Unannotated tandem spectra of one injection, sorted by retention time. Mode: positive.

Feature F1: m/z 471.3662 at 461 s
(155.0477,77)
(166.0935,93)
(224.8021,77)
(239.0892,77)
(241.2151,87)
(243.0528,69)
(254.1048,65)
(282.2117,91)
(283.2547,73)
(313.2266,127)
(317.1339,71)
(327.2149,67)
(336.2714,111)
(363.9245,93)
(373.2723,95)
(425.2632,79)
(436.2972,121)
(443.2349,89)
(451.2403,65)
(469.2905,95)
(469.3911,73)
(471.3638,999)

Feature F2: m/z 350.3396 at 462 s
(118.0190,186)
(153.1572,140)
(156.0768,107)
(168.1754,100)
(178.9525,110)
(191.0578,105)
(199.0965,105)
(210.0781,112)
(237.1441,112)
(240.1017,202)
(250.1178,115)
(254.2506,100)
(256.0831,143)
(258.1138,118)
(280.2679,130)
(291.0438,112)
(293.2867,102)
(307.2524,102)
(308.2668,105)
(336.3297,156)
(348.2989,120)
(350.3409,999)

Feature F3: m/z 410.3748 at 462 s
(81.0201,473)
(110.0917,343)
(113.1057,381)
(167.0737,366)
(183.1202,366)
(206.1488,458)
(220.1640,427)
(221.0086,374)
(221.1731,778)
(231.1359,404)
(236.1654,480)
(249.1722,343)
(250.1770,351)
(250.2090,389)
(251.1772,366)
(267.1697,427)
(280.1780,389)
(331.2155,541)
(370.9558,435)
(376.3207,511)
(408.3059,557)
(410.3716,999)

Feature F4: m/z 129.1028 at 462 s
(98.3918,64)
(129.1002,999)

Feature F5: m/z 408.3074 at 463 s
(81.0189,354)
(94.0277,310)
(137.0817,236)
(143.1187,226)
(150.0873,300)
(151.0925,221)
(165.1621,231)
(192.1394,320)
(208.9788,374)
(210.1877,226)
(221.1746,650)
(222.1776,236)
(225.1122,226)
(250.0895,256)
(250.1768,999)
(251.1754,723)
(266.1712,723)
(286.9340,246)
(331.2083,221)
(341.2444,271)
(406.2883,325)
(406.3313,463)

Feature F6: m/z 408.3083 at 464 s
(81.0184,290)
(94.0267,241)
(95.0368,150)
(128.1435,129)
(138.0530,158)
(178.1212,176)
(179.1229,132)
(187.1185,145)
(199.1303,142)
(210.0034,135)
(221.1757,999)
(222.1792,132)
(222.2134,137)
(250.1826,709)
(251.1817,243)
(266.1754,531)
(288.1918,158)
(338.3567,132)
(375.2073,145)
(375.3421,132)
(377.3361,137)
(406.3248,153)

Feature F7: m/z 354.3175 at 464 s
(75.0291,230)
(99.0630,306)
(113.0825,189)
(117.0750,246)
(124.0912,298)
(135.0860,302)
(145.1022,230)
(146.8509,205)
(198.1244,210)
(217.1508,201)
(221.8223,262)
(254.1114,189)
(309.2878,218)
(315.2993,201)
(316.0199,210)
(331.3061,999)
(332.3065,326)
(332.7916,262)
(352.1001,210)
(352.2472,197)
(352.3400,238)
(354.3195,612)

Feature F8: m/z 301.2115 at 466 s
(86.1086,137)
(89.0584,134)
(96.0908,187)
(102.0642,104)
(109.1032,142)
(119.0517,162)
(145.1243,185)
(164.0960,116)
(197.1909,139)
(202.0815,111)
(238.9604,101)
(240.2479,149)
(241.2411,182)
(249.1694,109)
(250.1244,114)
(257.2429,170)
(257.2843,109)
(258.1205,119)
(258.2526,574)
(269.9013,144)
(278.2648,129)
(301.2159,999)

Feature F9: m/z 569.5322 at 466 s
(95.0872,82)
(104.0543,71)
(147.0888,92)
(162.9062,66)
(255.1051,67)
(267.2036,78)
(276.7247,80)
(279.9920,82)
(283.1514,82)
(314.1989,88)
(314.2764,67)
(315.1772,128)
(315.2001,71)
(316.2356,71)
(337.1029,123)
(338.1045,95)
(367.3045,72)
(374.2029,70)
(525.2141,84)
(534.1097,68)
(567.3732,71)
(569.5321,999)

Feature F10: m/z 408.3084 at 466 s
(150.0899,693)
(163.0966,341)
(184.8842,329)
(206.1503,589)
(207.1551,300)
(221.1736,779)
(222.1813,300)
(234.1839,323)
(240.1513,335)
(250.1795,999)
(251.1915,416)
(277.2111,312)
(279.2141,306)
(301.2154,323)
(365.1320,352)
(377.3787,300)
(381.1422,300)
(392.3634,300)
(399.2617,387)
(406.2682,329)
(406.3318,970)
(406.3724,312)

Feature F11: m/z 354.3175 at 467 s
(77.0051,209)
(99.1190,203)
(101.0384,162)
(113.0783,171)
(126.0813,159)
(131.0871,260)
(150.1045,165)
(163.9356,162)
(259.1341,143)
(283.2819,168)
(284.1458,146)
(295.1866,149)
(296.1267,143)
(299.1589,181)
(308.7462,200)
(330.1819,155)
(331.2484,155)
(331.3018,403)
(336.9502,146)
(339.3669,159)
(352.2548,168)
(354.3173,999)

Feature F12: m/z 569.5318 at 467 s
(97.1005,145)
(99.0646,125)
(117.0406,119)
(161.0868,158)
(173.0970,201)
(181.0948,140)
(182.0915,127)
(184.0741,119)
(203.1371,193)
(250.0646,150)
(254.0919,153)
(317.2783,168)
(325.2116,127)
(331.3100,147)
(335.1570,140)
(336.8590,140)
(337.1065,170)
(341.1860,147)
(359.1730,130)
(369.1740,130)
(552.5864,127)
(569.5333,999)

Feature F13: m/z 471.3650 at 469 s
(96.9243,144)
(172.1019,141)
(184.8924,110)
(201.0146,119)
(202.0505,141)
(241.2186,110)
(268.1209,163)
(295.1936,122)
(330.1350,182)
(335.1754,125)
(353.1436,125)
(373.0424,106)
(415.2134,179)
(415.2742,106)
(444.1486,147)
(448.1170,106)
(450.3799,150)
(452.4032,125)
(469.1449,128)
(469.3373,163)
(469.3759,282)
(471.3679,999)

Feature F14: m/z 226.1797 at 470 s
(90.9741,717)
(91.0538,520)
(94.0760,830)
(107.0837,690)
(112.8606,675)
(114.0635,717)
(149.0565,732)
(149.1317,535)
(151.1464,717)
(158.9691,746)
(163.0052,971)
(163.1524,647)
(167.0893,605)
(173.1324,690)
(174.1344,732)
(182.1853,633)
(183.1097,507)
(191.0086,774)
(191.1487,999)
(197.1154,746)
(203.1342,647)
(212.1409,914)

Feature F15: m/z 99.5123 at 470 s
(97.0026,636)
(99.5093,999)

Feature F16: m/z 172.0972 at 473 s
(86.0624,909)
(87.0446,388)
(92.0448,626)
(98.9864,820)
(114.0932,999)
(153.0638,671)
(154.0838,701)
(154.9711,924)

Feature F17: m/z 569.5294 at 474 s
(99.0636,207)
(117.0901,203)
(175.1197,369)
(184.1308,170)
(186.0947,170)
(190.1112,195)
(254.1026,220)
(263.1501,299)
(268.1111,207)
(270.1627,187)
(292.1578,249)
(300.2328,199)
(313.2939,187)
(337.1072,639)
(337.1510,232)
(343.2236,187)
(441.2161,174)
(450.3714,187)
(454.0411,257)
(566.6348,174)
(567.2678,211)
(569.5344,999)

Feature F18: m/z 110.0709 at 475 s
(87.0038,409)
(105.0483,389)
(110.0693,999)

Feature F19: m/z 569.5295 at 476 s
(117.0707,172)
(132.8286,168)
(225.1362,208)
(254.1035,313)
(301.2601,180)
(302.2236,184)
(330.3045,243)
(331.2989,188)
(337.1049,380)
(338.1125,431)
(340.1143,231)
(371.1552,212)
(390.3337,172)
(394.9667,192)
(481.1706,180)
(505.8181,212)
(514.1962,196)
(539.4943,278)
(550.8069,172)
(551.5229,219)
(567.5197,192)
(569.5350,999)

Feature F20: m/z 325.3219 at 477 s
(83.0822,703)
(97.1063,518)
(99.1130,407)
(121.1007,361)
(130.1045,453)
(163.0685,546)
(182.0109,407)
(186.2193,472)
(199.1723,490)
(202.8707,379)
(232.9622,453)
(244.0023,481)
(265.1436,527)
(267.1546,314)
(267.8472,426)
(283.2672,629)
(283.9948,555)
(284.2948,361)
(285.2762,370)
(295.2343,324)
(323.2960,555)
(325.3242,999)

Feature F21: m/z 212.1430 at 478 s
(105.0341,339)
(112.9662,562)
(120.0799,375)
(125.0898,500)
(130.0910,910)
(149.0588,312)
(150.0582,535)
(152.9409,410)
(167.0610,348)
(167.1407,651)
(169.1878,375)
(170.0967,901)
(195.1719,330)
(212.1417,999)

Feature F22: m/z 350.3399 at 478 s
(97.1044,335)
(119.0885,204)
(139.0851,301)
(175.1485,227)
(181.0787,386)
(206.0947,244)
(209.1687,403)
(213.0134,267)
(224.2452,261)
(231.2147,210)
(236.0526,193)
(249.1725,193)
(252.2702,324)
(283.1144,340)
(284.0854,238)
(303.2684,261)
(305.2312,267)
(313.3043,233)
(316.2072,369)
(333.2451,233)
(333.3032,369)
(350.3431,999)

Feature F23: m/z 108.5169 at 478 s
(87.8478,999)

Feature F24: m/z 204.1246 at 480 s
(88.0734,571)
(101.0583,304)
(122.0795,599)
(130.0846,485)
(133.9744,523)
(136.1093,181)
(144.1022,457)
(146.0688,181)
(162.9049,466)
(176.1049,523)
(192.8345,48)
(204.1253,999)

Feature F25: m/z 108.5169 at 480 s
(108.0796,999)

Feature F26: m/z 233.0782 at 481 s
(107.9628,427)
(123.0943,362)
(130.0898,449)
(158.0854,456)
(171.9583,355)
(172.0968,514)
(173.0992,984)
(174.1029,340)
(189.1391,420)
(190.1083,311)
(214.1058,326)
(215.0086,384)
(216.1178,348)
(233.0789,999)

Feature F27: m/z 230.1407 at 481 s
(87.0439,552)
(109.0803,390)
(117.0900,447)
(130.0728,414)
(130.0932,300)
(157.0222,41)
(161.0716,382)
(167.8714,276)
(172.0962,999)
(172.1162,503)
(172.1905,114)
(173.1006,374)
(174.0032,406)
(184.8761,292)
(184.8977,309)
(184.9274,325)
(203.9085,227)
(211.0592,398)
(212.1350,89)
(230.1384,755)

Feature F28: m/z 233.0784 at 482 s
(87.0428,399)
(165.1035,250)
(169.9620,187)
(172.0983,634)
(172.1384,303)
(173.1015,283)
(176.1631,106)
(191.0911,183)
(211.9991,259)
(214.1088,211)
(214.8775,211)
(215.0991,423)
(233.0803,999)

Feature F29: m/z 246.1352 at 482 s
(107.9644,563)
(124.0876,999)
(125.0854,670)
(162.9291,244)
(162.9925,478)
(172.0963,531)
(173.1075,563)
(174.1397,500)
(175.9969,266)
(186.1123,999)
(187.1185,436)
(188.1152,563)
(189.1091,584)
(193.1082,765)
(203.1314,638)
(204.1187,446)
(221.1537,606)
(228.1204,478)
(230.0976,170)
(230.1307,446)
(234.0410,723)
(238.9574,393)

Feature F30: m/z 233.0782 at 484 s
(86.0569,298)
(101.0604,152)
(107.9640,344)
(121.0340,311)
(131.0929,417)
(148.0968,93)
(158.0829,251)
(163.1017,298)
(171.1225,331)
(172.0957,999)
(174.1082,377)
(189.0189,271)
(191.1295,311)
(192.1231,212)
(205.1369,271)
(231.1150,337)
(233.0777,953)

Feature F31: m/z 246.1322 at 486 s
(95.0853,422)
(107.9640,385)
(124.0843,829)
(129.0679,496)
(130.0954,289)
(137.1318,333)
(165.1111,289)
(167.1818,259)
(172.0973,999)
(177.1116,355)
(184.8841,326)
(186.1177,407)
(187.0967,451)
(192.0927,289)
(194.1344,496)
(206.1318,333)
(206.1546,459)
(212.1176,451)
(212.1437,459)
(229.0942,422)
(229.1484,318)
(239.1017,355)

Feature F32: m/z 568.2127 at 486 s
(96.9282,460)
(172.0966,323)
(190.1056,316)
(241.0950,345)
(252.1250,280)
(254.1019,359)
(261.1543,417)
(270.0842,345)
(297.2191,331)
(325.3263,474)
(337.1053,999)
(339.1801,381)
(401.1668,388)
(424.3048,338)
(451.2239,295)
(481.5110,338)
(523.4119,402)
(524.6590,402)
(549.4408,381)
(565.1165,288)
(565.3102,338)
(565.6223,295)

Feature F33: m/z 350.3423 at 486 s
(80.9468,235)
(151.0951,235)
(172.0914,279)
(184.1712,207)
(190.0892,207)
(210.2253,295)
(230.1397,169)
(237.2210,289)
(253.2659,175)
(265.2506,207)
(270.9606,268)
(279.0878,218)
(306.1734,191)
(306.3195,289)
(308.1630,355)
(308.3270,262)
(309.1585,251)
(331.1942,311)
(331.2991,268)
(333.2997,349)
(348.1398,202)
(350.3470,999)

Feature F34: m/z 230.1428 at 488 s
(87.0502,554)
(148.0837,495)
(149.9097,148)
(153.1254,406)
(161.0514,554)
(172.0971,801)
(172.1905,218)
(184.8896,267)
(186.1054,504)
(189.1200,336)
(190.0947,346)
(205.9863,346)
(211.0910,336)
(213.0889,504)
(213.1179,574)
(214.1175,495)
(217.2212,69)
(219.8930,356)
(230.1432,999)

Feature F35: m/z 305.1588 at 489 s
(75.9602,303)
(151.1586,192)
(162.9062,162)
(184.8951,158)
(247.1618,111)
(249.1286,85)
(261.2250,188)
(262.8309,158)
(262.8535,77)
(265.0985,243)
(265.1503,60)
(265.2507,154)
(266.2035,184)
(303.1423,307)
(305.1574,999)

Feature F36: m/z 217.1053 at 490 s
(101.0582,129)
(158.0838,285)
(159.0920,160)
(170.1513,176)
(172.0976,219)
(175.1092,125)
(176.0919,183)
(177.1038,180)
(189.1092,74)
(201.1161,172)
(217.1061,999)

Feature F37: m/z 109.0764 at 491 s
(79.2245,230)
(109.0756,999)

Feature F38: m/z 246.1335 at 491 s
(87.0451,513)
(108.8500,443)
(111.0892,530)
(124.0868,452)
(135.0468,599)
(165.1112,330)
(172.0986,999)
(186.1099,903)
(189.1311,243)
(190.0783,330)
(191.1296,460)
(202.0900,417)
(212.1439,408)
(216.7732,617)
(216.7937,191)
(221.1419,521)
(230.2303,348)

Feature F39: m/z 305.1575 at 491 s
(80.9468,220)
(143.0190,182)
(155.9033,282)
(193.0253,163)
(201.0851,287)
(207.1236,229)
(219.0625,158)
(221.1272,177)
(236.9058,105)
(249.1412,382)
(265.2216,258)
(269.1669,196)
(275.1527,205)
(287.2443,205)
(289.1445,177)
(291.1426,191)
(292.1136,143)
(303.1383,449)
(305.1592,999)

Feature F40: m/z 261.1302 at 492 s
(82.9409,8)
(86.0956,80)
(155.0577,43)
(172.0991,94)
(173.0838,60)
(187.1075,26)
(200.1359,124)
(216.1294,14)
(217.1361,54)
(218.1726,83)
(223.1003,49)
(233.2293,80)
(243.1676,83)
(245.2243,68)
(248.1064,74)
(261.1323,999)

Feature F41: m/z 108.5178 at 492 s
(100.0932,999)

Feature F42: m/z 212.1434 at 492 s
(98.9725,205)
(123.1185,120)
(130.0900,325)
(149.0597,337)
(168.0801,120)
(169.0972,35)
(170.0914,135)
(193.2047,170)
(195.1134,147)
(212.1443,999)

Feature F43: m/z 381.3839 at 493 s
(97.1015,419)
(107.9639,349)
(111.1143,447)
(156.1440,321)
(164.0958,398)
(190.1137,363)
(255.0661,384)
(267.1416,272)
(268.1318,370)
(269.1205,475)
(269.1503,314)
(313.2021,363)
(323.3210,251)
(325.1647,286)
(338.3387,999)
(339.1323,321)
(362.1896,398)
(364.3609,307)
(379.2268,265)
(379.2965,314)
(379.3568,370)
(381.3883,433)

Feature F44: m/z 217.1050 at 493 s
(149.1267,139)
(158.0778,393)
(173.9716,49)
(174.0398,22)
(174.1841,38)
(175.0327,60)
(175.0958,164)
(176.0795,197)
(176.9528,126)
(177.0930,79)
(200.1387,164)
(217.1048,999)

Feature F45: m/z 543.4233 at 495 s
(98.0707,832)
(204.1100,484)
(247.9061,681)
(254.0955,636)
(269.1373,999)
(297.2841,560)
(304.2281,848)
(314.2938,560)
(337.1025,666)
(357.1297,621)
(362.7234,651)
(367.9867,575)
(383.2914,530)
(401.1307,666)
(424.2309,772)
(483.2093,560)
(507.5141,696)
(507.9890,787)
(541.1163,590)
(541.3291,802)
(541.3615,666)
(541.4941,651)

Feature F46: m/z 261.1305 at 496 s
(96.1214,125)
(117.0793,132)
(136.1093,82)
(173.7882,75)
(175.0327,42)
(183.0961,77)
(184.1064,117)
(186.1054,125)
(203.1370,102)
(207.1693,135)
(210.1272,130)
(220.0757,25)
(244.1204,95)
(256.1183,210)
(259.1170,107)
(261.1295,999)

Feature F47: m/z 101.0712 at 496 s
(99.5331,409)
(101.0709,999)

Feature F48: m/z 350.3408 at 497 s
(110.0960,266)
(113.0782,185)
(124.1244,180)
(127.1170,252)
(134.0620,185)
(153.0933,185)
(194.0845,171)
(206.1232,270)
(212.0829,180)
(224.1112,175)
(228.1383,257)
(239.1570,162)
(255.0503,234)
(283.1478,158)
(288.2693,185)
(304.7555,189)
(308.3339,230)
(310.3376,175)
(316.0940,283)
(325.0716,225)
(333.2596,243)
(350.3394,999)

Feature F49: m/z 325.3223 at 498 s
(84.0891,425)
(107.9660,312)
(117.0878,343)
(133.0830,468)
(139.1085,269)
(139.1460,325)
(149.1073,356)
(171.1562,319)
(172.0956,362)
(173.1282,269)
(176.0811,287)
(186.0781,306)
(215.1951,319)
(233.1139,281)
(249.2570,293)
(262.1284,418)
(263.1272,319)
(267.2649,543)
(269.1404,306)
(280.3345,462)
(285.2778,999)
(325.3194,425)

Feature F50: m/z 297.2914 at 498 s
(95.9109,349)
(97.0651,495)
(97.0984,475)
(101.0722,514)
(145.0781,388)
(151.1462,378)
(200.1218,417)
(221.2244,369)
(228.1501,427)
(239.1323,427)
(239.2380,737)
(252.8798,359)
(253.2562,369)
(254.1175,621)
(257.1182,582)
(257.1469,456)
(257.2527,931)
(275.2611,504)
(276.2682,999)
(280.1547,495)
(280.1913,495)
(297.2894,504)

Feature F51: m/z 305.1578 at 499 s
(135.1136,119)
(163.1446,177)
(164.9117,153)
(191.0908,58)
(194.0761,116)
(217.1125,256)
(225.1002,140)
(241.1101,157)
(244.1675,170)
(249.1345,126)
(258.2735,160)
(262.8338,112)
(269.1469,82)
(272.0905,150)
(285.2424,61)
(285.2776,303)
(286.2780,177)
(288.1206,102)
(289.2759,170)
(290.1388,164)
(303.2958,85)
(305.1603,999)

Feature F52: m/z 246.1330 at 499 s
(87.0468,609)
(92.1287,41)
(101.0562,422)
(102.0640,406)
(124.0869,999)
(133.0417,341)
(148.0821,325)
(162.9096,422)
(172.0967,325)
(185.1030,512)
(186.0754,414)
(186.1129,788)
(187.1128,439)
(198.9870,430)
(204.1440,81)
(212.0595,366)
(221.1534,219)
(231.1026,479)
(246.1364,374)

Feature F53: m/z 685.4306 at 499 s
(82.0776,226)
(105.0686,188)
(191.0276,203)
(207.2091,199)
(300.2633,180)
(323.1814,207)
(352.2543,222)
(353.2873,999)
(354.2881,176)
(355.2938,344)
(360.0170,195)
(378.2361,191)
(400.8836,253)
(427.3731,256)
(429.1176,191)
(511.4134,226)
(553.3430,176)
(555.2059,203)
(598.3339,230)
(599.2437,191)
(649.0278,180)
(685.4366,505)

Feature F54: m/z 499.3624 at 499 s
(123.9980,901)
(168.0568,666)
(172.0964,580)
(217.0862,580)
(230.1274,777)
(236.0768,481)
(254.0984,678)
(267.1734,654)
(268.1118,839)
(269.1143,444)
(285.1115,592)
(286.9541,518)
(298.0213,740)
(329.2031,530)
(357.2346,481)
(418.1712,506)
(429.1670,493)
(430.1685,456)
(455.3207,469)
(482.3528,543)
(497.2615,962)
(497.3663,999)

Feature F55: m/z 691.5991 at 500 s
(117.0899,104)
(209.1627,109)
(230.1485,125)
(245.8566,136)
(302.2026,141)
(308.0998,109)
(310.1727,134)
(321.2433,280)
(322.2513,123)
(323.2203,97)
(323.2564,106)
(329.2400,204)
(331.1358,97)
(381.3862,95)
(386.1808,95)
(387.2599,92)
(510.2181,130)
(578.2499,97)
(607.4774,146)
(650.4620,99)
(689.5201,109)
(691.5994,999)

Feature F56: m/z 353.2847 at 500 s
(97.1005,554)
(99.0681,520)
(129.0724,395)
(136.0699,571)
(145.1021,453)
(169.1334,445)
(176.0284,479)
(186.1162,495)
(224.2302,462)
(263.1274,411)
(275.2646,453)
(290.9422,420)
(294.2103,546)
(295.1489,436)
(296.2840,411)
(308.0896,445)
(311.2980,436)
(320.2596,411)
(331.3117,890)
(336.2934,411)
(351.2570,999)
(351.3968,411)

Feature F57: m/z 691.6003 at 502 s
(115.1128,107)
(205.1397,75)
(211.0929,87)
(248.0847,115)
(250.1590,79)
(309.9841,87)
(321.2487,322)
(321.2903,131)
(322.2390,97)
(329.1747,97)
(338.2325,111)
(359.2635,101)
(386.2439,99)
(408.1257,97)
(420.3254,89)
(430.9447,75)
(599.2153,97)
(623.3596,109)
(628.0245,91)
(671.6404,85)
(689.4812,101)
(691.5945,999)

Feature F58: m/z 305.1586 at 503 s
(104.0867,114)
(126.0813,288)
(172.0940,102)
(187.1076,119)
(206.0719,128)
(213.0888,131)
(220.0728,111)
(231.0243,140)
(249.1380,128)
(249.2917,163)
(251.0654,143)
(261.2153,181)
(263.1242,143)
(263.1984,111)
(276.1594,151)
(285.2830,215)
(286.2779,102)
(287.2880,134)
(288.1715,96)
(303.1126,218)
(303.1438,114)
(305.1594,999)

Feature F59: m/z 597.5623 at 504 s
(110.1315,138)
(149.0443,108)
(212.0714,113)
(219.1712,120)
(254.1114,130)
(267.2717,128)
(279.0745,103)
(301.2153,141)
(313.2937,241)
(321.1405,191)
(331.2013,178)
(358.2165,118)
(365.1366,130)
(366.1373,228)
(386.1734,120)
(399.1980,113)
(453.3210,166)
(494.8118,166)
(503.4689,108)
(579.5484,251)
(579.6570,110)
(597.5618,999)

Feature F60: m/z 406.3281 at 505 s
(81.0165,165)
(86.0660,165)
(146.0928,213)
(151.0973,206)
(210.0060,161)
(212.2477,191)
(225.0584,262)
(237.1073,206)
(242.1763,157)
(308.1277,168)
(319.3078,198)
(323.2313,172)
(335.0291,206)
(337.9613,172)
(345.1888,176)
(359.2440,161)
(360.3316,299)
(361.3271,187)
(379.3427,225)
(391.3552,247)
(404.3022,172)
(406.3277,999)

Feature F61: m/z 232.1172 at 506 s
(87.0439,111)
(118.9734,212)
(122.0178,313)
(148.0844,237)
(149.1096,131)
(156.9872,232)
(158.0826,202)
(164.0829,182)
(171.1014,222)
(172.0990,999)
(173.0997,580)
(184.8863,267)
(189.0787,177)
(189.1143,187)
(190.0982,252)
(192.1117,303)
(204.1439,141)
(213.1175,182)
(218.9266,116)
(230.1514,121)

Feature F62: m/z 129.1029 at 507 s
(102.0682,424)
(129.1019,999)

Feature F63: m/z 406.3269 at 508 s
(149.0224,324)
(153.0073,386)
(161.1624,187)
(161.1902,278)
(184.8815,272)
(241.0826,210)
(255.0948,199)
(267.0865,210)
(271.9989,295)
(283.1446,301)
(302.1165,227)
(303.2303,250)
(312.7450,199)
(335.1133,358)
(351.1584,295)
(360.2589,261)
(362.3525,255)
(363.2954,284)
(378.2906,267)
(390.3141,210)
(404.1948,187)
(406.3283,999)

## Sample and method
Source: Homo sapiens
Acquired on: maXis (Bruker Daltonics maXis series)
Study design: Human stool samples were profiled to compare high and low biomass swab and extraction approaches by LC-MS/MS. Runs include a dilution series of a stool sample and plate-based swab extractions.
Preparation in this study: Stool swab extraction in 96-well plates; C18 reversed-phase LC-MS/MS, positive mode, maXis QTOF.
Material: human stool
Study: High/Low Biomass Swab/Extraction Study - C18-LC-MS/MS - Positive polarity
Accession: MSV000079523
